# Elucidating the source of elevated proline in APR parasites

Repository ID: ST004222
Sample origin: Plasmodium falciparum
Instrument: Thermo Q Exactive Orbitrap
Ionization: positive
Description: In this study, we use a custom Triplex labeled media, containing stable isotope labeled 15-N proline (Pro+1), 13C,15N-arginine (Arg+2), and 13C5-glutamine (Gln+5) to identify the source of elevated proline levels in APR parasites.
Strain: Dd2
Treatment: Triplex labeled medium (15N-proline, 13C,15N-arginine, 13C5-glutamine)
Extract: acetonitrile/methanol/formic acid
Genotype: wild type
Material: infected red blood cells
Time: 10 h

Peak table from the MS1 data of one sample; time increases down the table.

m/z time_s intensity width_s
90.089 330 2.3e5 5
91.052 330 2.1e5 2
142.004 330 2.6e5 35
214.122 330 2.4e5 4
730.538 330 3.8e5 4
263.074 330 5.4e5 7
79.948 330 2.9e5 6
298.347 330 2.3e5 6
134.096 330 1.2e5 2
79.724 330 1.2e5 3
346.347 331 2.8e5 5
79.612 331 2.8e5 6
79.835 331 2.1e5 5
728.522 331 1.5e5 2
575.504 331 3.2e5 5
214.079 331 2.0e5 2
266.173 331 1.5e5 9
704.523 331 6.1e5 5
214.007 331 2.9e5 11
241.272 332 1.1e5 5
100.050 332 1.1e5 2
333.493 332 4.4e5 3
83.332 332 3.4e5 2
691.511 332 3.0e5 5
134.096 332 3.0e5 2
336.313 332 1.4e5 3
614.181 332 1.2e5 1
702.507 332 1.6e5 3
336.308 332 1.5e5 6
199.054 332 1.3e5 3
198.178 332 1.3e5 9
329.413 333 5.6e5 5
335.289 333 5.3e5 3
138.996 333 3.9e5 1
690.508 333 6.8e5 6
134.096 333 3.1e5 4
366.293 333 2.2e5 4
360.182 333 1.2e5 2
368.291 333 1.1e5 3
240.269 333 6.8e5 4
335.294 333 6.3e5 3
339.290 333 2.4e5 3
688.492 333 1.6e5 4
158.154 333 1.4e5 2
330.397 334 1.7e5 3
214.104 334 1.2e5 2
122.097 334 2.1e5 24
627.535 334 2.8e5 6
214.079 334 2.1e5 8
154.990 334 1.9e5 5
91.052 334 5.8e5 1
318.316 334 2.2e5 4
712.490 334 1.1e5 5
329.405 335 3.8e5 2
214.174 335 2.3e5 3
195.158 335 2.0e5 64
678.507 335 1.5e5 1
198.258 335 1.3e5 7
214.056 335 2.0e5 9
226.180 335 1.8e5 10
333.489 335 1.7e5 2
788.544 335 3.3e5 5
603.535 335 2.9e5 5
306.897 335 1.7e5 4
198.112 335 1.2e5 6
270.316 336 5.8e5 4
319.161 336 3.5e5 9
214.124 336 2.1e5 5
301.737 336 2.0e5 3
198.177 336 1.2e5 21
110.020 336 4.8e5 6
76.073 336 4.4e5 4
605.551 336 3.3e5 5
790.560 336 3.2e5 5
306.893 336 2.1e5 3
113.964 336 2.0e5 3
212.238 336 2.1e5 4
301.742 336 2.0e5 3
375.345 336 1.8e5 4
172.957 336 1.5e5 2
320.295 336 1.3e5 8
214.125 336 1.8e5 2
199.181 336 1.1e5 59
762.529 337 3.0e5 6
328.321 337 2.3e5 4
214.076 337 1.1e5 4
374.342 338 5.2e5 5
733.558 338 1.4e5 3
95.049 338 1.2e5 21
100.049 338 1.5e5 1
309.327 338 2.6e5 3
187.225 338 1.5e5 8
304.166 339 1.8e5 2
262.180 339 1.5e5 7
228.069 339 2.2e5 99
184.986 339 1.8e5 2
593.442 339 1.2e5 3
195.102 340 1.2e5 34
300.290 340 6.5e5 5
388.254 340 3.5e5 6
615.181 340 4.9e5 4
369.429 340 2.1e5 9
330.316 340 1.5e5 5
214.006 340 2.4e5 5
286.311 341 2.6e5 6
281.295 341 2.0e5 5
214.079 342 2.2e5 18
214.125 342 1.9e5 3
358.368 342 2.5e5 5
216.097 342 1.8e5 13
214.055 342 1.7e5 2
326.378 342 1.1e5 4
98.512 342 7.0e5 2
214.173 342 2.4e5 4
89.507 342 1.3e5 1
376.358 343 2.9e5 8
284.295 343 1.6e5 6
330.337 343 2.1e5 5
340.394 343 1.7e5 14
229.272 343 1.2e5 6
494.812 344 2.5e5 2
471.796 344 2.0e5 2
236.939 344 1.4e5 2
490.818 344 1.2e5 1
272.295 344 1.6e5 4
512.823 344 1.1e5 1
214.057 345 1.8e5 9
214.173 345 2.2e5 1
259.202 345 1.6e5 6
312.363 345 5.0e5 5
214.081 345 1.7e5 3
200.237 346 4.4e5 5
184.986 346 3.5e5 10
87.055 346 2.5e5 40
186.981 346 1.4e5 7
200.973 346 1.4e5 32
140.996 346 1.2e5 8
244.264 346 2.1e5 5
298.347 346 1.2e5 5
349.330 347 3.9e5 7
615.455 347 1.1e5 5
198.177 347 1.1e5 12
318.279 347 5.6e5 5
154.990 347 6.6e5 2
139.988 347 5.1e5 5
287.889 347 2.7e5 2
305.900 347 2.5e5 2
318.887 347 2.4e5 2
328.915 347 2.1e5 2
214.101 347 2.0e5 11
401.382 347 1.9e5 5
89.507 347 1.7e5 3
226.217 347 1.6e5 95
111.020 347 1.4e5 3
181.988 347 1.4e5 8
213.983 347 1.4e5 3
131.974 347 1.3e5 3
110.522 347 1.1e5 2
131.930 347 2.9e5 2
97.969 347 2.2e5 5
180.990 348 2.4e5 4
215.089 348 1.6e5 5
174.954 348 2.4e5 3
110.522 348 1.2e5 2
107.070 348 1.8e5 57
487.179 348 1.2e5 4
230.140 349 2.4e5 29
608.393 349 1.6e5 5
402.358 350 6.0e5 11
100.102 350 1.5e5 7
112.052 350 1.2e5 3
246.095 350 1.1e5 7
278.248 351 1.7e5 5
360.290 351 1.5e5 6
372.348 351 6.4e5 5
327.337 351 1.7e5 5
403.362 351 1.6e5 9
214.081 351 1.3e5 5
200.192 351 1.1e5 93
188.152 352 3.8e5 5
128.131 352 1.5e5 5
77.038 352 5.1e5 4
215.089 353 1.3e5 4
167.013 353 1.2e5 55
256.300 353 1.2e5 4
320.295 354 4.8e5 6
274.274 354 1.2e5 5
530.288 354 1.6e5 4
241.080 354 1.3e5 7
130.154 355 1.5e5 1
344.316 355 1.3e5 4
299.306 355 1.9e5 5
139.050 355 1.1e5 2
125.986 356 1.6e5 55
198.114 356 1.2e5 13
204.087 356 1.3e5 5
215.089 356 1.3e5 6
432.281 357 3.3e5 6
250.080 357 1.2e5 6
494.812 357 1.1e5 3
236.939 357 1.1e5 2
303.884 357 1.1e5 2
214.007 357 2.0e5 1
353.353 357 1.4e5 4
77.038 357 4.9e5 8
471.796 357 1.8e5 2
181.989 357 1.4e5 4
205.143 358 1.1e5 5
130.176 358 2.3e5 1
214.079 358 1.4e5 1
142.123 358 4.8e5 6
113.964 358 6.2e5 1
98.512 358 6.1e5 1
154.990 358 5.5e5 1
139.988 358 4.4e5 3
172.957 358 4.3e5 1
180.990 358 2.3e5 1
328.916 358 2.2e5 1
97.969 358 2.2e5 1
287.889 358 2.1e5 1
145.986 358 2.0e5 14
305.900 358 1.8e5 1
131.930 358 1.7e5 1
186.981 358 1.6e5 3
203.931 358 1.5e5 1
174.954 358 1.3e5 1
139.963 358 1.3e5 1
185.129 358 1.3e5 7
111.020 358 1.1e5 2
214.101 359 1.6e5 8
204.137 359 1.3e5 5
214.173 359 1.8e5 6
327.337 359 2.6e5 4
362.306 360 1.9e5 6
214.056 360 1.4e5 24
271.275 360 1.7e5 20
263.074 361 2.5e5 7
152.071 361 1.3e5 11
170.081 361 5.2e5 10
124.076 361 2.3e5 3
216.096 362 1.1e5 4
127.073 362 4.9e5 6
80.948 362 2.4e5 38
265.090 362 1.4e5 7
142.948 362 1.4e5 40
215.139 362 1.8e5 6
126.022 363 3.8e5 5
169.986 363 2.6e5 6
77.038 363 4.4e5 24
369.384 364 2.6e5 13
100.102 364 1.4e5 1
113.964 365 6.9e5 1
154.990 365 6.6e5 1
172.957 365 4.8e5 1
131.930 365 2.1e5 1
305.900 365 2.0e5 2
287.889 365 1.9e5 2
328.916 365 1.8e5 2
141.984 365 1.8e5 1
174.954 365 1.2e5 2
110.020 365 5.9e5 1
98.512 365 4.3e5 1
214.101 365 1.4e5 2
266.173 366 2.9e5 49
215.089 366 1.1e5 4
128.057 366 1.5e5 5
164.930 366 2.4e5 30
214.122 367 1.2e5 1
304.155 367 3.3e5 23
203.053 367 2.4e5 7
214.100 367 1.5e5 6
198.195 367 1.1e5 42
101.071 368 5.7e5 26
413.267 368 1.6e5 49
305.207 368 1.3e5 6
272.259 368 1.3e5 3
214.173 369 1.5e5 1
250.178 370 5.1e5 47
214.124 370 1.4e5 8
121.966 371 6.6e5 1
98.512 371 6.0e5 1
113.964 371 5.3e5 1
103.955 371 4.6e5 3
172.957 371 4.5e5 1
139.988 371 4.3e5 2
154.990 371 3.4e5 1
123.965 371 2.8e5 2
180.990 371 2.8e5 1
105.954 371 2.2e5 2
305.900 371 1.9e5 3
287.889 371 1.7e5 3
131.930 371 1.4e5 3
188.000 371 1.3e5 9
175.108 371 1.3e5 5
111.020 371 1.2e5 4
174.954 371 1.2e5 3
476.307 371 3.2e5 5
214.101 371 1.4e5 5
214.007 372 1.5e5 3
213.960 372 1.5e5 2
97.969 372 1.5e5 2
203.931 372 1.4e5 2
291.192 373 1.4e5 5
110.020 373 6.3e5 1
107.070 373 1.7e5 56
256.090 373 1.1e5 3
293.085 374 4.2e5 9
198.178 374 1.1e5 23
172.957 375 2.5e5 1
214.079 375 1.2e5 14
110.020 375 6.5e5 1
98.512 375 3.6e5 1
181.988 375 1.3e5 2
186.981 375 1.1e5 3
139.988 376 6.1e5 2
113.964 376 5.9e5 1
154.990 376 5.0e5 1
287.889 376 2.1e5 3
141.984 376 2.0e5 3
328.916 376 2.0e5 3
203.931 376 1.9e5 2
305.900 376 1.8e5 1
214.100 376 1.3e5 9
205.928 376 1.3e5 2
152.107 377 3.4e5 5
198.112 377 1.1e5 8
138.092 377 1.7e5 28
173.079 377 1.5e5 29
185.115 378 2.0e5 27
357.348 378 1.1e5 19
121.966 378 7.0e5 1
98.512 378 5.9e5 1
103.955 378 5.3e5 1
154.990 378 5.1e5 1
123.965 378 3.6e5 1
172.957 378 3.5e5 1
180.990 378 2.6e5 1
186.981 378 2.3e5 2
105.954 378 2.2e5 1
97.969 378 2.2e5 1
181.988 378 2.2e5 2
140.996 378 1.5e5 3
174.954 378 1.4e5 1
143.959 378 1.4e5 1
139.963 378 1.3e5 1
140.962 378 1.1e5 2
161.970 378 1.1e5 2
285.290 378 1.5e5 20
261.110 378 1.4e5 29
165.114 379 2.9e5 23
270.106 379 1.2e5 4
100.112 380 2.2e5 27
161.092 380 1.3e5 5
214.101 381 1.2e5 5
100.101 381 1.4e5 20
156.139 381 1.3e5 10
338.870 381 1.3e5 23
90.977 382 1.4e5 12
214.173 382 1.3e5 13
171.149 382 6.4e5 110
385.379 382 2.8e5 20
116.107 382 1.3e5 17
102.066 383 1.5e5 11
214.056 383 1.1e5 15
80.948 384 2.1e5 5
520.333 384 3.1e5 5
154.990 384 2.4e5 4
136.048 384 1.2e5 4
184.145 385 1.7e5 17
287.889 385 1.1e5 2
110.020 385 6.2e5 1
98.512 385 4.1e5 1
113.964 385 3.8e5 2
139.988 385 3.4e5 4
114.066 385 3.3e5 5
123.965 385 2.3e5 3
180.990 385 2.0e5 1
329.316 385 1.8e5 18
172.957 385 1.7e5 1
186.981 385 1.6e5 2
97.969 385 1.4e5 2
181.988 385 1.3e5 4
236.939 386 1.2e5 1
766.575 388 2.8e5 6
158.154 388 1.8e5 9
205.097 390 3.5e5 3
244.075 390 3.1e5 4
77.038 390 2.7e5 5
100.078 390 1.4e5 2
276.102 391 2.7e5 7
87.621 391 1.9e5 4
758.606 391 1.4e5 3
770.605 391 1.2e5 7
138.995 391 6.6e5 2
159.969 391 6.5e5 2
113.964 391 2.8e5 2
110.020 391 2.3e5 2
98.512 391 1.9e5 2
154.990 391 1.8e5 2
180.990 391 1.3e5 2
